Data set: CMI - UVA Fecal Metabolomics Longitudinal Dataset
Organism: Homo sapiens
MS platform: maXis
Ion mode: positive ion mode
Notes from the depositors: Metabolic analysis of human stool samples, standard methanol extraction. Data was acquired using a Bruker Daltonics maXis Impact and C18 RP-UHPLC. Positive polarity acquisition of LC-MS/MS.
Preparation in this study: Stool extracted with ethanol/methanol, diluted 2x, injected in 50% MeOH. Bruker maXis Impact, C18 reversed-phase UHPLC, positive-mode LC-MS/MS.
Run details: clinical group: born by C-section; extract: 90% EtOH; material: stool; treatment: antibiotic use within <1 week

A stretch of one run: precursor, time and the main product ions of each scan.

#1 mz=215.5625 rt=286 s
89.058: 15
95.083: 10
105.034: 100
106.038: 31
117.001: 12
117.076: 5
125.100: 8
138.055: 6
147.982: 8
160.992: 31
173.153: 24
177.021: 9
178.912: 8
179.002: 33
180.003: 8
192.168: 12
194.092: 9
197.011: 16
198.025: 7
202.018: 7
204.056: 8
207.022: 8

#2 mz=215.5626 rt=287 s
77.038: 6
81.071: 7
85.088: 6
86.102: 7
89.060: 12
105.033: 100
107.069: 6
109.114: 6
151.934: 6
167.003: 9
173.152: 10
179.004: 35
182.113: 7
183.100: 7
183.136: 6
186.088: 7
191.160: 15
193.100: 15
197.012: 30
199.137: 6
204.055: 14
205.124: 6

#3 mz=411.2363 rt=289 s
82.070: 6
85.067: 9
93.069: 11
109.101: 7
116.072: 6
133.100: 8
148.113: 6
149.056: 7
151.112: 6
175.149: 7
199.048: 6
203.147: 8
212.156: 6
259.213: 7
280.175: 7
281.239: 7
306.698: 9
314.195: 6
390.153: 8
392.279: 6
409.268: 10
411.237: 100

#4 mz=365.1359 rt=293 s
79.055: 7
81.069: 9
89.056: 8
125.060: 13
149.062: 8
159.121: 7
160.991: 14
170.121: 6
190.950: 9
207.096: 7
231.146: 7
245.157: 6
259.203: 6
263.165: 6
268.173: 7
276.195: 6
309.225: 6
339.271: 7
342.319: 7
350.219: 8
363.173: 10
365.138: 100

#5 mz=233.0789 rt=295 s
79.049: 38
101.025: 25
105.033: 100
125.976: 35
136.076: 36
141.021: 28
149.093: 46
193.119: 35
197.012: 53
205.019: 36
209.062: 27
212.112: 41
217.075: 37

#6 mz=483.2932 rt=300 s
95.047: 5
105.034: 5
113.064: 7
121.065: 8
179.102: 7
246.192: 5
253.110: 11
253.142: 100
254.142: 24
261.125: 8
263.248: 6
269.155: 5
271.056: 5
273.736: 6
277.222: 8
344.665: 6
345.176: 6
367.178: 5
385.368: 6
480.327: 5
481.309: 9
483.298: 11

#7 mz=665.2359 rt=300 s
111.074: 3
116.068: 3
125.099: 4
149.061: 6
157.101: 4
204.101: 3
207.111: 3
226.162: 3
236.100: 3
312.192: 3
323.111: 4
337.105: 51
338.110: 12
349.199: 4
351.121: 100
352.125: 22
353.129: 6
387.162: 4
439.899: 3
647.418: 3
662.389: 5
663.377: 6

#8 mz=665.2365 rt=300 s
89.066: 2
117.070: 3
124.080: 3
133.086: 2
139.076: 3
145.094: 2
153.025: 2
155.097: 3
189.126: 2
209.113: 2
233.073: 4
311.197: 2
337.106: 61
338.111: 12
349.201: 2
349.234: 2
351.121: 100
352.122: 11
379.206: 3
507.262: 3
662.453: 2
663.396: 2

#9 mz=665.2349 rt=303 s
80.053: 6
87.042: 7
89.059: 14
95.085: 5
102.068: 7
133.088: 8
133.103: 5
146.097: 6
159.111: 4
177.116: 8
199.120: 5
210.115: 6
213.111: 6
221.144: 8
227.056: 8
335.221: 5
337.107: 71
338.112: 9
351.120: 100
352.119: 9
661.889: 8
663.371: 6

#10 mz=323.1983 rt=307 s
108.982: 2
109.004: 11
123.083: 2
136.999: 100
138.003: 2
149.064: 1
155.009: 14
173.025: 2
179.087: 2
193.062: 9
194.068: 1
195.137: 2
209.069: 2
211.073: 23
212.076: 4
222.174: 2
249.058: 2
267.109: 2
267.138: 10
267.181: 1
282.129: 2
323.198: 3

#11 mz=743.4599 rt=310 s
97.104: 42
109.101: 21
123.081: 40
125.056: 19
125.094: 23
126.098: 24
155.088: 18
171.102: 23
227.129: 100
228.127: 19
245.140: 32
293.213: 27
397.225: 35
399.237: 29
415.232: 44
419.245: 22
436.308: 19
437.256: 57
497.358: 21
569.339: 31
740.453: 22
741.417: 22

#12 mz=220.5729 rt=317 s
81.034: 15
95.050: 25
100.967: 11
105.036: 100
106.034: 15
108.972: 11
126.983: 8
132.973: 23
147.080: 12
150.973: 10
151.035: 10
160.952: 7
160.991: 9
166.082: 14
167.088: 10
168.968: 5
179.000: 22
181.048: 15
197.009: 28
204.129: 15
205.123: 12
215.022: 21

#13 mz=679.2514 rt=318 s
89.058: 3
163.069: 2
165.122: 2
211.066: 2
240.150: 2
279.162: 2
282.134: 2
289.217: 2
334.213: 2
335.188: 2
335.217: 4
337.045: 2
337.106: 100
337.206: 3
338.108: 22
339.116: 2
365.137: 71
366.143: 16
373.229: 2
535.345: 2
676.452: 2
677.413: 2

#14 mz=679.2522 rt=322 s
80.055: 2
89.060: 2
117.069: 2
215.021: 2
319.190: 2
335.182: 2
335.220: 2
337.054: 3
337.103: 45
337.206: 7
337.244: 2
338.110: 12
339.110: 3
355.200: 1
365.136: 100
366.139: 24
367.148: 3
509.696: 2
661.375: 1
676.409: 4
676.893: 3
677.409: 2

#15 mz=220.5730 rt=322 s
79.053: 3
81.032: 3
95.050: 5
105.033: 100
106.037: 11
118.042: 4
122.106: 3
135.928: 3
160.992: 14
161.107: 4
161.993: 4
163.077: 11
164.963: 3
165.093: 3
179.000: 17
183.001: 4
197.011: 21
198.077: 3
205.193: 3
209.063: 6
215.021: 22
218.070: 5

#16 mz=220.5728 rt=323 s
77.038: 8
105.033: 100
106.015: 3
106.036: 10
107.037: 5
108.972: 3
116.996: 3
130.981: 3
133.074: 3
150.130: 3
150.981: 7
151.012: 3
160.992: 12
163.075: 11
164.979: 5
179.000: 27
181.002: 3
197.012: 26
198.021: 4
209.007: 5
215.026: 15
218.071: 5

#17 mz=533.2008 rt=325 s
77.038: 3
105.033: 62
106.036: 4
149.060: 1
160.991: 13
161.995: 1
163.075: 37
164.079: 4
179.003: 12
197.011: 13
215.023: 9
301.109: 18
302.110: 2
362.128: 100
363.131: 10
364.127: 2
381.103: 3
399.109: 7
503.137: 13
504.144: 4
521.151: 5
522.150: 2

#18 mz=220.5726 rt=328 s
77.040: 13
78.044: 5
81.034: 6
82.956: 7
83.085: 4
91.055: 4
95.053: 7
105.032: 100
130.977: 4
147.984: 10
149.992: 4
160.992: 21
163.076: 34
164.997: 4
165.988: 6
179.002: 21
180.003: 4
190.023: 4
197.013: 29
209.067: 4
211.074: 4
215.027: 10

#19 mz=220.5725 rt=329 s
77.038: 10
79.052: 4
86.950: 2
95.048: 3
95.083: 3
105.033: 100
106.039: 2
111.082: 2
117.002: 5
147.000: 2
149.991: 2
160.990: 9
163.009: 2
163.075: 15
168.994: 4
179.000: 7
195.192: 3
197.016: 16
198.022: 3
209.068: 4
215.022: 11
218.074: 2

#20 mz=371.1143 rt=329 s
77.038: 11
78.041: 2
95.050: 1
99.079: 1
105.033: 100
106.036: 7
163.075: 67
164.078: 6
168.009: 1
206.991: 1
209.028: 1
212.994: 1
235.005: 1
251.994: 1
253.016: 2
293.036: 2
295.023: 1
311.060: 2
312.064: 1
313.059: 3
317.011: 2
318.012: 1

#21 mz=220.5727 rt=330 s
93.004: 3
94.065: 4
95.048: 3
105.033: 100
107.083: 3
114.104: 5
118.977: 3
135.113: 3
150.981: 7
160.991: 15
163.075: 25
164.080: 6
164.959: 6
165.992: 4
166.962: 4
179.001: 15
181.019: 3
191.020: 3
197.010: 4
203.012: 4
215.021: 13
216.029: 3

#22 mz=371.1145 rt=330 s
77.039: 4
78.042: 1
91.052: 2
95.013: 2
105.034: 100
106.038: 10
163.075: 47
164.081: 5
165.077: 1
169.998: 1
178.008: 3
194.025: 3
210.989: 1
212.992: 2
253.016: 2
265.131: 1
293.032: 3
295.026: 2
311.058: 2
335.288: 2
341.028: 2
369.153: 2

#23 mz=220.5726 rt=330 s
77.039: 10
95.050: 4
99.080: 2
105.033: 100
106.037: 7
123.044: 2
137.976: 2
141.962: 2
150.986: 3
160.992: 2
163.074: 20
179.002: 12
180.009: 3
182.982: 2
184.006: 3
194.973: 2
197.013: 8
198.016: 3
209.023: 2
209.067: 6
215.021: 16
218.073: 5

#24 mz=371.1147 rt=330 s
77.037: 6
78.045: 3
90.055: 3
92.057: 3
95.015: 4
95.048: 8
96.048: 3
101.056: 4
105.033: 100
106.037: 8
163.046: 4
163.075: 55
164.078: 5
167.141: 3
189.160: 3
194.122: 3
228.996: 3
238.148: 4
293.023: 4
314.290: 3
315.048: 4
324.330: 4

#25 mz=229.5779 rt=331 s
77.038: 15
78.046: 5
98.971: 4
105.033: 100
110.106: 5
117.001: 4
131.001: 5
152.971: 4
153.035: 4
156.059: 4
160.945: 7
160.988: 45
163.074: 11
165.021: 6
179.002: 34
197.009: 38
203.977: 5
209.064: 8
215.023: 29
218.068: 10
220.020: 5
221.077: 5

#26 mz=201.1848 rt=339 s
81.057: 11
83.046: 9
83.085: 11
84.081: 12
85.065: 24
89.061: 30
95.080: 19
97.100: 11
97.992: 12
101.058: 12
103.075: 45
114.982: 9
115.074: 9
117.090: 18
123.113: 10
156.005: 9
161.974: 16
163.004: 11
163.144: 23
165.172: 10
167.119: 12
201.185: 100

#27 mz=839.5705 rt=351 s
89.060: 1
133.088: 1
177.111: 1
818.585: 1
835.623: 2
836.623: 1
837.554: 1
839.571: 100

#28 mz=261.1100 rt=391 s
105.072: 7
119.086: 18
124.078: 7
128.064: 10
137.092: 6
161.129: 5
170.916: 12
173.112: 5
173.989: 10
188.091: 9
189.063: 4
192.088: 12
220.000: 13
244.166: 8
244.933: 8
247.104: 10
261.108: 100

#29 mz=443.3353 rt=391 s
93.070: 3
121.100: 3
136.082: 2
146.106: 2
149.139: 3
162.967: 2
196.121: 3
219.097: 2
221.056: 2
221.191: 2
228.143: 3
233.083: 2
297.126: 2
319.228: 2
336.214: 2
349.255: 2
369.315: 2
377.259: 2
399.323: 2
409.351: 2
423.307: 2
443.336: 100

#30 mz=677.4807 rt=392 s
95.085: 2
103.076: 2
109.102: 3
133.105: 2
227.126: 2
244.153: 2
251.191: 2
297.182: 2
337.106: 12
338.112: 4
365.134: 18
366.146: 5
369.158: 2
396.147: 2
407.051: 2
454.253: 2
493.353: 2
658.458: 2
660.013: 2
674.471: 2
675.427: 6
677.482: 100

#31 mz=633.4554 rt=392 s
105.035: 1
115.056: 1
130.073: 1
137.056: 1
160.999: 1
170.087: 1
215.022: 2
239.239: 2
299.079: 1
320.232: 1
346.170: 2
387.289: 1
419.255: 1
437.208: 1
588.281: 1
630.243: 3
630.284: 1
630.397: 2
631.242: 2
631.384: 1
631.419: 2
633.455: 100

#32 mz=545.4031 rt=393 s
99.082: 3
101.018: 3
107.065: 2
107.084: 2
111.084: 2
133.086: 2
147.117: 2
170.072: 2
191.159: 2
219.176: 2
233.077: 3
236.156: 2
317.143: 3
337.101: 4
341.324: 2
355.068: 3
367.709: 2
390.164: 2
423.338: 2
498.499: 2
525.344: 4
545.403: 100

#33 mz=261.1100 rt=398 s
161.018: 6
161.071: 9
163.112: 7
182.940: 9
194.954: 13
229.118: 3
231.085: 6
239.046: 6
243.215: 7
261.112: 100

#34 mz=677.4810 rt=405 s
94.101: 3
98.067: 3
125.097: 4
146.109: 3
176.957: 3
293.174: 3
307.261: 3
335.212: 5
337.107: 20
338.110: 9
341.223: 3
361.278: 3
365.136: 30
366.136: 8
381.033: 3
479.072: 3
481.725: 3
507.362: 3
519.370: 4
673.534: 3
675.437: 4
677.483: 100

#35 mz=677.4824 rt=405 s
83.086: 3
93.067: 3
101.033: 3
119.087: 3
154.011: 3
205.170: 4
207.094: 3
207.171: 4
218.973: 3
233.084: 4
275.196: 5
333.174: 3
337.107: 8
361.163: 3
365.136: 18
366.150: 5
403.242: 3
423.249: 3
473.304: 3
660.440: 4
675.401: 4
677.483: 100

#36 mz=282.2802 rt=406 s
80.889: 13
81.073: 21
83.085: 28
95.086: 26
100.074: 14
105.072: 19
111.081: 16
115.055: 19
121.098: 36
128.113: 13
137.095: 14
139.110: 21
163.145: 17
181.158: 16
198.186: 13
212.198: 15
223.191: 15
243.219: 18
247.250: 14
261.897: 17
265.229: 20
282.282: 100

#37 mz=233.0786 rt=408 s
80.953: 7
105.034: 10
113.973: 10
124.999: 8
174.100: 12
177.129: 7
223.103: 11
228.935: 3
233.077: 100

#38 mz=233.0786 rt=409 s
83.007: 14
123.077: 13
150.079: 19
157.011: 16
160.007: 8
160.986: 11
213.894: 10
227.023: 11
233.078: 100

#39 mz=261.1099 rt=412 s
88.075: 10
93.068: 11
96.937: 10
105.070: 10
107.087: 10
119.085: 8
152.994: 8
159.095: 8
163.148: 7
184.985: 6
189.161: 10
205.122: 4
228.893: 5
237.988: 12
261.111: 100

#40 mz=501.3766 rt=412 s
101.063: 3
109.065: 4
111.044: 3
123.117: 3
151.150: 3
159.006: 3
189.114: 4
221.115: 4
241.136: 3
253.141: 5
264.197: 5
311.256: 4
331.177: 3
376.248: 3
389.207: 3
441.257: 3
498.269: 4
498.351: 5
498.385: 3
499.389: 6
499.443: 4
501.379: 100

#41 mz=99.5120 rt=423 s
76.929: 5
78.997: 16
79.998: 6
88.004: 35
97.009: 100
97.950: 2
98.001: 13

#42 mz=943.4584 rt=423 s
119.080: 4
157.122: 3
179.074: 7
193.122: 5
259.034: 8
263.163: 4
290.090: 4
315.098: 25
316.096: 3
471.172: 12
499.247: 7
500.252: 4
546.261: 4
563.348: 4
601.199: 4
601.312: 100
602.320: 40
603.269: 5
603.312: 4
695.312: 4
780.541: 3
941.611: 5

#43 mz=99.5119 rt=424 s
78.999: 14
79.996: 9
83.937: 4
88.004: 28
89.003: 8
97.010: 100
98.007: 25

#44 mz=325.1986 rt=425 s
81.067: 5
117.057: 5
125.095: 5
133.072: 9
139.114: 6
153.990: 5
169.867: 7
176.947: 9
202.867: 6
208.167: 5
216.989: 6
221.866: 5
235.892: 6
238.889: 6
251.914: 5
261.190: 5
261.900: 11
269.137: 7
279.231: 6
305.141: 6
307.280: 6
325.201: 100

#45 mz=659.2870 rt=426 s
141.063: 3
141.089: 4
148.126: 5
187.786: 4
204.107: 3
209.077: 4
252.276: 3
317.163: 4
338.112: 4
341.195: 4
346.845: 4
351.300: 4
435.322: 3
438.300: 4
505.340: 4
506.385: 4
516.348: 4
621.425: 4
647.979: 3
655.436: 4
657.365: 7
659.293: 100

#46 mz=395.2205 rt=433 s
107.084: 16
109.100: 13
116.972: 28
131.000: 16
140.991: 17
142.998: 25
153.020: 18
161.134: 15
172.989: 17
174.991: 37
184.987: 20
187.024: 13
189.006: 49
209.087: 17
211.083: 13
313.166: 49
331.179: 45
349.190: 62
351.181: 14
367.199: 100
368.207: 17
369.199: 32

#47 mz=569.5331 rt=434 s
78.007: 9
79.054: 9
94.067: 9
109.101: 11
115.963: 16
117.070: 8
131.092: 9
145.068: 8
157.956: 9
193.085: 9
209.078: 9
267.146: 8
273.086: 8
299.251: 9
471.993: 9
495.376: 8
513.312: 8
551.898: 10
566.351: 9
567.346: 10
567.399: 9
569.534: 100

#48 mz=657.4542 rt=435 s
90.061: 4
115.076: 5
117.089: 3
123.080: 4
128.986: 3
137.095: 3
171.007: 3
177.117: 3
225.111: 4
283.204: 4
309.278: 4
310.289: 5
375.196: 7
401.226: 4
581.365: 3
596.381: 3
609.268: 3
636.514: 3
654.396: 5
654.430: 5
655.495: 3
657.459: 100

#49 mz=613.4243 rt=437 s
93.068: 3
97.065: 3
129.015: 5
133.080: 4
142.057: 4
153.115: 3
224.064: 3
233.148: 3
299.160: 3
310.288: 4
317.177: 10
333.207: 3
355.074: 4
371.217: 3
379.294: 3
425.173: 3
427.303: 3
430.790: 3
445.993: 3
610.364: 3
611.391: 5
613.428: 100

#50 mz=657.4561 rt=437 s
93.070: 11
183.063: 5
192.144: 5
213.113: 9
271.121: 5
275.047: 5
367.970: 6
370.716: 6
375.200: 7
415.235: 7
423.299: 5
449.330: 7
638.478: 5
638.621: 12
639.638: 6
654.372: 8
654.399: 10
654.485: 5
654.569: 5
655.401: 8
655.498: 7
657.453: 100

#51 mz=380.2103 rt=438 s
112.989: 28
116.985: 27
131.000: 70
142.994: 25
148.989: 26
157.015: 26
159.012: 29
167.012: 56
170.996: 31
174.991: 45
179.007: 33
181.053: 37
185.013: 90
189.006: 94
203.021: 56
217.037: 46
235.102: 33
239.055: 29
241.074: 48
337.164: 47
339.189: 78
357.191: 100

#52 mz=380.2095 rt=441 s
116.981: 33
131.000: 35
142.974: 22
152.991: 26
154.962: 28
154.995: 24
157.005: 24
170.992: 26
176.989: 25
181.049: 24
184.986: 34
185.011: 34
189.006: 52
191.003: 33
195.067: 22
199.006: 25
203.020: 67
237.115: 26
297.138: 23
337.172: 68
339.182: 89
357.199: 100

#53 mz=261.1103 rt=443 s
96.934: 5
97.072: 8
109.100: 7
116.961: 7
139.068: 5
149.017: 11
175.006: 4
196.007: 6
197.928: 6
202.171: 6
209.116: 6
210.895: 9
232.859: 8
233.905: 19
237.996: 9
261.109: 100

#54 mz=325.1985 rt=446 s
85.030: 7
97.103: 11
109.099: 12
118.085: 6
128.111: 7
138.026: 10
141.130: 8
155.088: 8
197.089: 6
209.157: 8
216.021: 11
220.869: 11
233.901: 12
235.243: 6
243.881: 8
245.879: 14
261.898: 23
263.877: 12
268.314: 7
283.133: 6
323.077: 6
325.200: 100

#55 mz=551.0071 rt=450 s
95.010: 16
115.961: 15
117.958: 10
149.134: 7
209.129: 11
231.144: 8
238.948: 8
247.934: 19
285.042: 7
324.809: 8
330.039: 10
337.107: 7
383.709: 8
453.226: 8
480.997: 9
510.987: 8
528.000: 11
530.852: 9
536.994: 12
538.004: 13
548.376: 11
549.375: 100

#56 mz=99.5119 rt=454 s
78.998: 21
84.945: 6
88.003: 46
89.002: 6
97.010: 100
98.008: 12

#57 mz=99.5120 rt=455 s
83.995: 13
88.004: 100
89.002: 7
97.009: 80
98.007: 10

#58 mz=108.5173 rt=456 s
78.998: 79
87.004: 78
88.004: 80
89.001: 85
93.954: 26
96.007: 92
97.008: 38
106.016: 100

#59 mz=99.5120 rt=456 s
78.999: 5
80.928: 5
83.997: 6
84.950: 4
88.004: 22
88.974: 5
89.003: 12
93.003: 5
94.024: 3
96.017: 5
97.009: 100
97.919: 3
98.008: 19

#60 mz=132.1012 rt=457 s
86.095: 100
87.102: 8
88.004: 4
97.007: 9
98.006: 4
103.876: 8
103.957: 4
109.023: 5
111.915: 4
113.927: 5
115.962: 19
116.969: 9
118.012: 7
126.970: 5
132.102: 35

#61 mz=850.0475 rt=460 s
108.095: 3
133.102: 4
141.092: 4
213.131: 3
227.925: 8
228.910: 5
236.958: 7
241.105: 3
243.939: 5
245.938: 8
264.270: 4
299.925: 8
431.950: 4
563.978: 6
589.514: 3
675.984: 8
683.601: 4
683.634: 4
808.000: 100
809.011: 13
847.608: 4
850.042: 12

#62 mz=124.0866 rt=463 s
83.067: 10
88.017: 10
98.956: 8
101.949: 8
115.962: 10
116.974: 19
124.084: 100

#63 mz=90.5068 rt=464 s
83.937: 22
84.498: 45
87.002: 37
88.003: 100
